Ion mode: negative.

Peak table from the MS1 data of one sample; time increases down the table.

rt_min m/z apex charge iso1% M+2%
10.68 905.965 3.6e4 2 63 -
10.68 906.036 3.6e4 1 43 29
10.68 905.929 3.4e4 2 76 -
10.68 906.106 3.1e4 3 83 -
10.68 906.140 3.1e4 - - -
10.68 905.997 2.9e4 2 84 -
10.68 906.071 2.9e4 1 53 37
10.68 906.177 2.7e4 3 92 -
10.68 905.029 2.4e4 3 168 -
10.68 806.551 2.3e4 - - -
10.68 906.932 2.2e4 1 49 -
10.68 906.324 2.0e4 2 127 -
10.68 905.096 1.8e4 3 219 -
10.68 907.003 1.7e4 3 82 -
10.68 905.128 1.6e4 - - -
10.68 907.111 1.5e4 3 163 -
10.68 907.181 1.4e4 3 111 -
10.68 905.063 1.3e4 - - -
10.68 662.613 1.2e4 - - -
10.68 241.003 1.2e4 - - -
10.68 907.962 1.1e4 - - -
10.71 770.575 1.2e5 1 48 18
10.71 906.681 6.6e4 - - -
10.71 789.591 6.4e4 - - -
10.71 906.280 3.9e4 2 116 -
10.71 878.249 2.5e4 - - -
10.71 906.349 2.1e4 2 108 -
10.71 884.613 1.8e4 - - -
10.71 907.397 1.4e4 2 88 -
10.74 675.501 6.3e4 1 40 10
10.74 851.615 4.1e4 - - -
10.74 730.581 2.6e4 1 51 -
10.74 918.630 1.2e4 - - -
10.76 744.604 2.1e5 1 47 13
10.76 823.612 1.9e5 1 38 -
10.76 823.646 1.2e5 1 44 -
10.76 717.596 7.9e4 1 41 12
10.76 823.783 2.9e4 1 51 -
10.76 823.817 1.9e4 2 69 -
10.76 824.512 1.8e4 - - -
